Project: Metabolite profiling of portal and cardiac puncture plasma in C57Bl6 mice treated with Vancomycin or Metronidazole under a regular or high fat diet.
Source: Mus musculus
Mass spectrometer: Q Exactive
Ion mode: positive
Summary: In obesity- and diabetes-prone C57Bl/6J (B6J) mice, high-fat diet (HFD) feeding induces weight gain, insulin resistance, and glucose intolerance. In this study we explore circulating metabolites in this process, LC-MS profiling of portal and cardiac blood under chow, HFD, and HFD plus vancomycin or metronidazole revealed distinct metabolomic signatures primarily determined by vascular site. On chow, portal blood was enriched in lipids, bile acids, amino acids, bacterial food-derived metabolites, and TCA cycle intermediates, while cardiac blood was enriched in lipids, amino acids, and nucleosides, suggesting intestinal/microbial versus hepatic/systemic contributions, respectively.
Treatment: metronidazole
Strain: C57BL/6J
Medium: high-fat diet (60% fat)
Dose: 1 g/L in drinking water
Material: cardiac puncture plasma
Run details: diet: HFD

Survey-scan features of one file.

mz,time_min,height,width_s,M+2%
463.813,6.03,4.2e5,3,-
186.221,6.03,4.9e5,3,-
355.120,6.03,2.4e5,3,-
139.122,6.04,2.1e5,21,-
353.220,6.04,1.6e6,3,-
465.811,6.04,1.2e6,3,-
773.154,6.05,1.2e6,3,24
202.215,6.05,5.7e5,3,-
96.769,6.05,5.0e5,3,-
139.020,6.05,4.3e5,3,-
410.067,6.05,2.7e5,4,-
564.058,6.05,2.1e5,6,-
103.053,6.05,2.8e5,3,-
193.099,6.05,1.8e5,2,-
167.013,6.05,1.8e5,5,-
391.072,6.06,3.2e5,3,-
579.212,6.06,2.2e5,3,-
510.355,6.06,2.0e5,6,-
306.240,6.06,1.9e5,3,-
425.037,6.06,5.6e5,3,-
157.169,6.06,2.7e5,3,-
195.148,6.06,2.1e5,4,-
409.063,6.07,1.5e6,3,-
302.212,6.07,1.5e6,3,3
140.999,6.07,3.4e5,11,-
246.093,6.07,2.0e5,2,-
563.724,6.07,2.2e5,3,-
420.175,6.07,1.9e5,3,-
163.132,6.08,6.7e5,51,-
198.184,6.08,5.1e5,69,-
391.281,6.08,2.3e5,70,-
319.220,6.08,1.9e5,4,-
637.463,6.08,3.0e5,3,-
231.115,6.09,7.4e5,59,-
228.267,6.09,2.5e6,3,-
250.078,6.09,1.6e6,5,-
182.984,6.09,2.0e5,2,-
295.285,6.09,1.9e5,2,-
81.017,6.10,1.5e6,5,-
202.052,6.10,5.1e5,4,-
183.091,6.10,2.3e5,3,-
432.277,6.11,1.4e6,5,4
300.197,6.11,1.2e6,3,5
430.227,6.11,6.4e5,3,-
477.167,6.11,3.5e5,4,-
228.096,6.12,1.5e6,4,-
102.127,6.12,7.1e5,9,-
628.323,6.12,4.3e5,4,-
274.089,6.12,4.1e5,4,-
217.103,6.13,2.0e5,6,-
521.254,6.13,2.0e5,6,-
150.057,6.13,8.3e5,1,-
300.287,6.13,3.6e5,4,-
173.106,6.14,8.7e5,2,-
175.125,6.14,3.3e5,3,-
516.298,6.14,1.3e6,6,6
245.088,6.14,4.6e5,4,-
206.080,6.14,4.0e5,4,-
136.075,6.14,3.6e5,4,-
171.185,6.14,2.1e5,8,-
124.086,6.15,4.6e5,27,-
101.070,6.15,4.5e5,17,-
173.077,6.15,3.6e5,5,-
102.127,6.15,8.0e5,5,-
292.225,6.15,2.7e5,3,-
360.147,6.15,3.5e5,3,-
144.981,6.16,2.2e6,16,-
146.979,6.16,1.3e6,21,-
124.075,6.16,3.3e5,3,-
276.197,6.16,2.1e5,3,-
187.143,6.16,1.7e5,2,-
264.078,6.17,2.0e5,2,-
150.057,6.18,2.4e6,4,-
126.021,6.18,2.3e6,1,-
274.181,6.18,7.4e5,2,-
86.059,6.18,5.1e5,3,-
127.072,6.18,2.7e5,2,-
182.984,6.18,2.2e5,1,-
255.078,6.18,9.9e5,3,-
604.349,6.18,2.2e5,3,-
232.062,6.19,1.3e6,2,-
103.053,6.19,1.0e6,2,-
189.122,6.19,5.3e5,2,-
171.148,6.19,4.7e5,71,-
253.116,6.19,3.5e5,1,-
91.053,6.19,2.9e5,1,-
474.202,6.19,6.8e5,2,-
100.075,6.19,2.7e5,1,-
77.037,6.20,1.1e6,2,-
546.162,6.20,1.1e6,3,-
354.135,6.20,8.3e5,3,-
369.381,6.21,1.1e6,2,-
78.045,6.22,1.8e6,3,-
144.080,6.22,1.6e6,4,-
123.060,6.23,1.0e6,4,-
208.042,6.23,1.9e6,4,-
91.053,6.23,1.3e6,3,-
640.025,6.24,2.0e6,3,-
160.004,6.24,2.2e6,3,-
120.056,6.24,9.3e5,2,-
159.945,6.24,8.0e5,5,-
331.066,6.24,2.2e6,4,-
78.045,6.25,2.5e6,1,-
118.064,6.25,2.4e6,4,-
408.271,6.25,1.1e6,2,-
107.048,6.25,9.1e5,3,-
230.043,6.26,2.2e6,4,-
160.064,6.26,8.3e5,4,-
126.065,6.26,8.8e5,3,-
360.072,6.27,8.9e5,2,-
160.006,6.27,1.1e6,1,-
706.097,6.28,2.0e6,3,-
705.102,6.28,1.5e6,2,-
215.092,6.28,1.8e6,20,-
523.045,6.28,1.4e6,3,-
204.076,6.28,7.6e5,3,-
626.075,6.29,2.9e6,2,-
773.069,6.29,9.0e5,3,-
376.048,6.29,2.6e6,2,-
127.018,6.29,1.4e6,3,-
309.178,6.29,5.4e5,2,-
167.047,6.30,2.8e6,3,-
127.021,6.30,2.3e6,3,-
398.030,6.30,1.6e6,4,-
252.033,6.30,6.8e5,1,-
204.069,6.30,6.7e5,1,-
253.039,6.30,4.9e5,1,-
108.011,6.30,2.9e6,4,-
527.293,6.30,1.6e6,2,-
144.981,6.30,1.0e6,16,-
143.048,6.30,9.2e5,3,-
628.071,6.30,7.9e5,2,-
503.058,6.30,7.3e5,2,-
273.017,6.30,7.1e5,2,-
502.066,6.30,6.4e5,2,-
333.124,6.30,5.7e5,3,-
319.108,6.31,5.0e5,3,-
133.060,6.31,7.5e5,3,-
239.147,6.31,4.8e5,16,-
354.135,6.31,4.7e5,2,-
83.060,6.31,4.7e5,18,-
467.294,6.31,2.7e5,3,-
100.075,6.31,2.4e5,8,-
232.168,6.31,2.4e5,1,-
464.310,6.31,2.2e5,2,-
81.017,6.32,1.4e6,17,-
130.158,6.32,1.0e6,8,-
286.272,6.32,5.6e5,4,-
341.081,6.32,4.3e5,2,-
681.487,6.32,3.4e5,2,-
300.199,6.32,2.9e5,5,-
128.070,6.32,2.6e5,2,-
140.999,6.32,3.3e5,19,-
524.272,6.33,3.3e5,3,-
196.153,6.33,2.3e5,3,-
146.153,6.33,2.1e5,2,-
173.164,6.34,1.1e6,3,-
195.122,6.34,1.1e6,17,-
169.985,6.34,8.5e5,3,-
257.093,6.34,5.7e5,3,-
199.041,6.34,4.0e5,3,-
100.111,6.34,2.0e5,4,-
256.174,6.34,2.0e5,5,-
451.087,6.34,1.8e5,2,-
130.060,6.34,1.8e5,3,-
111.091,6.34,1.8e5,2,-
146.979,6.34,6.5e5,6,-
151.096,6.34,6.3e5,17,-
132.101,6.34,5.1e5,4,-
141.065,6.34,4.6e5,3,-
240.179,6.34,2.4e5,3,-
143.154,6.34,2.1e5,4,-
166.085,6.34,1.9e5,2,-
80.024,6.35,5.8e5,17,-
438.295,6.35,4.8e5,3,-
457.310,6.35,3.3e5,3,-
142.158,6.35,1.8e5,3,-
123.091,6.35,1.7e5,6,-
605.919,6.35,1.8e5,2,-
327.065,6.36,2.4e6,4,-
423.268,6.36,5.1e5,3,-
220.107,6.36,2.1e5,3,-
476.303,6.36,1.3e6,4,-
198.184,6.36,5.0e5,18,-
349.119,6.36,4.3e5,3,-
167.153,6.36,1.7e5,3,-
548.272,6.36,3.5e5,3,-
122.096,6.36,3.2e5,17,-
349.047,6.36,2.1e5,2,-
606.420,6.36,1.8e5,2,-
351.098,6.36,1.8e5,2,-
259.073,6.36,1.8e5,2,-
182.984,6.37,1.8e5,2,-
135.101,6.37,2.6e5,18,-
255.078,6.37,1.9e5,2,-
455.331,6.38,2.2e5,2,-
514.610,6.39,2.3e5,3,-
230.063,6.39,2.0e5,8,-
77.038,6.39,1.9e5,2,-
281.111,6.39,9.7e5,3,-
104.061,6.39,9.4e5,3,-
186.029,6.39,6.9e5,4,-
626.122,6.39,6.2e5,4,-
565.279,6.39,6.0e5,5,-
524.272,6.39,4.6e5,4,-
296.093,6.39,4.2e5,2,-
426.081,6.39,3.9e5,4,-
387.081,6.39,2.3e5,4,-
560.323,6.40,1.7e6,6,-
121.064,6.40,9.7e5,3,-
114.066,6.40,1.9e5,1,-
425.078,6.40,2.1e6,4,-
158.026,6.40,8.4e5,19,-
216.084,6.40,7.0e5,19,-
504.304,6.40,6.9e5,3,-
316.209,6.40,2.0e5,2,-
226.052,6.41,3.0e6,4,-
138.090,6.41,5.0e5,4,-
121.087,6.41,2.9e5,5,-
447.060,6.41,2.2e5,3,-
128.081,6.41,2.1e5,2,-
261.129,6.41,2.0e5,3,-
193.096,6.42,3.6e5,3,-
217.103,6.42,3.2e5,6,-
220.062,6.42,2.6e5,3,-
627.125,6.42,2.2e5,4,-
427.074,6.42,2.1e5,4,-
205.096,6.43,2.6e5,3,-
308.192,6.43,2.5e5,3,-
258.190,6.43,2.4e5,1,-
512.464,6.43,2.2e5,3,-
246.015,6.43,1.1e6,6,-
163.132,6.43,6.8e5,19,-
244.226,6.43,3.0e5,3,-
468.306,6.43,2.5e5,2,-
277.173,6.44,2.7e5,3,-
272.231,6.44,2.7e5,3,-
264.050,6.44,6.7e5,3,-
500.272,6.44,5.7e5,3,-
315.135,6.45,1.4e6,3,-
205.047,6.45,3.9e5,4,-
285.288,6.45,2.4e5,3,-
206.054,6.45,1.8e5,2,-
385.376,6.46,4.2e5,3,-
441.279,6.46,3.8e5,3,-
786.459,6.46,2.1e5,2,-
476.272,6.47,8.2e5,3,-
316.138,6.47,2.0e5,3,-
162.075,6.47,1.9e5,2,-
443.294,6.47,1.9e6,3,-
762.459,6.47,5.7e5,2,-
618.352,6.47,3.0e5,2,-
120.080,6.48,1.6e6,3,-
77.293,6.48,3.4e5,3,-
100.111,6.48,2.7e5,2,-
116.106,6.48,2.4e5,10,-
90.274,6.48,2.1e5,1,-
639.331,6.48,8.5e5,2,-
617.349,6.48,7.1e5,2,-
264.194,6.48,2.8e5,3,-
104.061,6.48,2.3e5,5,-
452.274,6.48,1.8e5,3,-
353.142,6.49,1.1e6,4,-
661.313,6.49,2.9e5,2,-
449.281,6.49,2.3e6,5,-
409.288,6.49,2.1e6,6,-
121.083,6.49,2.3e5,2,-
156.137,6.50,4.5e5,4,-
90.275,6.50,2.3e5,2,-
786.593,6.50,2.0e5,4,-
373.123,6.50,4.6e5,3,-
204.058,6.50,4.1e5,5,-
171.148,6.51,2.1e6,3,-
102.127,6.51,1.3e6,14,-
272.206,6.51,9.1e5,5,-
101.070,6.51,8.2e5,17,-
100.111,6.51,6.4e5,2,-
128.106,6.52,4.4e5,5,-
106.823,6.52,3.6e5,6,-
114.091,6.52,2.0e5,9,-
214.154,6.52,6.0e5,5,-
146.153,6.52,4.7e5,3,-
156.101,6.52,4.4e5,6,-
427.339,6.52,3.9e5,5,-
173.077,6.52,3.0e5,3,-
365.114,6.52,3.4e5,3,-
124.086,6.53,4.5e5,18,-
136.047,6.54,2.0e6,1,-
102.127,6.54,1.3e6,4,-
399.305,6.54,9.8e5,3,-
90.976,6.54,4.6e5,7,-
171.185,6.54,2.8e5,16,-
114.060,6.54,2.0e5,2,-
139.122,6.54,2.0e5,7,-
217.103,6.54,1.8e5,5,-
115.069,6.55,1.7e6,1,-
394.182,6.55,7.7e5,6,34
75.099,6.55,2.8e5,16,-
205.047,6.55,2.3e5,4,-
357.345,6.55,2.2e5,3,-
204.040,6.55,3.7e5,2,-
200.073,6.56,5.7e5,3,-
201.068,6.56,3.8e5,3,-
160.132,6.57,5.0e5,3,-
86.071,6.57,4.1e5,3,-
158.153,6.57,1.9e5,3,-
790.566,6.57,2.6e6,3,-
249.105,6.57,1.3e6,3,-
520.330,6.57,1.0e6,3,6
790.603,6.57,8.9e5,3,-
289.045,6.57,6.9e5,3,43
376.164,6.57,3.7e5,3,-
456.402,6.57,1.9e5,3,-
245.184,6.57,1.8e5,3,-
467.240,6.57,1.8e5,2,-
115.062,6.57,7.7e5,3,-
605.353,6.57,2.6e5,5,-
354.182,6.58,1.9e6,3,3
489.222,6.58,4.8e5,3,-
604.350,6.59,8.2e5,4,-
280.073,6.59,2.7e5,3,-
204.038,6.59,2.1e5,6,-
155.081,6.59,1.8e5,3,-
766.567,6.60,2.9e6,3,-
173.070,6.60,1.8e6,3,-
115.069,6.60,1.7e6,1,-
415.300,6.60,4.7e5,3,-
89.616,6.61,2.1e5,1,-
86.948,6.62,6.7e5,1,-
89.617,6.62,2.8e5,2,-
794.598,6.62,2.8e6,5,-
89.615,6.63,1.8e5,2,-
146.092,6.63,5.4e5,4,-
427.386,6.63,2.2e5,3,-
86.948,6.64,2.4e6,1,-
796.576,6.64,2.8e6,4,-
157.075,6.64,1.8e5,3,-
792.582,6.65,1.6e6,3,-
87.173,6.65,4.3e5,1,-
146.059,6.65,2.3e5,3,-
227.077,6.65,2.1e5,2,-
87.061,6.65,3.1e6,1,-
796.612,6.65,1.1e6,4,11
159.091,6.65,5.3e5,3,-
87.060,6.65,2.4e6,2,-
87.172,6.65,4.5e5,3,-
792.545,6.65,2.5e5,3,-
195.638,6.66,4.9e5,2,-
87.397,6.66,1.9e6,1,-
87.396,6.66,9.7e5,1,-
87.508,6.66,4.4e5,1,-
195.889,6.66,1.8e5,2,-
234.068,6.67,1.3e6,3,4
428.371,6.67,9.0e5,3,-
778.531,6.67,3.0e5,3,-
798.588,6.67,5.6e5,5,-
87.173,6.68,1.3e6,3,-
87.172,6.68,4.7e5,1,-
196.141,6.68,1.8e5,1,-
742.570,6.68,6.3e5,3,-
754.531,6.68,3.7e5,6,-
426.355,6.69,1.3e6,3,-
787.656,6.69,6.5e5,3,-
87.174,6.69,1.7e6,3,-
787.671,6.69,7.3e5,3,-
301.119,6.69,5.8e5,3,-
87.619,6.69,4.8e5,1,-
87.733,6.69,2.0e5,2,-
196.646,6.69,6.1e5,3,-
196.897,6.69,2.3e5,3,-
87.508,6.70,2.7e6,3,-
362.295,6.70,2.0e5,2,-
770.561,6.70,8.1e5,3,-
84.393,6.70,7.0e5,1,-
117.065,6.70,2.5e5,2,-
787.693,6.70,2.4e5,3,-
87.622,6.71,5.5e5,2,-
209.091,6.71,2.7e5,3,-
87.733,6.71,2.4e5,2,-
771.600,6.71,2.7e5,2,-
771.565,6.72,3.8e5,4,-
85.840,6.72,1.8e5,3,-
84.505,6.72,4.7e5,2,-
84.059,6.73,2.2e5,5,-
84.507,6.73,1.8e6,2,-
424.339,6.74,4.9e5,3,-
184.072,6.74,1.4e6,13,-
270.216,6.74,3.5e5,3,-
160.005,6.74,2.2e5,4,-
189.639,6.75,8.7e5,5,-
189.889,6.75,3.3e5,5,-
84.507,6.75,2.5e6,3,-
84.619,6.75,1.1e6,5,-
84.617,6.75,5.1e5,5,-
774.629,6.75,3.8e5,5,-
769.551,6.75,3.5e5,4,-
771.060,6.76,2.1e5,2,-
744.584,6.77,2.3e6,4,-
400.339,6.77,1.9e6,3,-
744.547,6.77,1.8e6,4,-
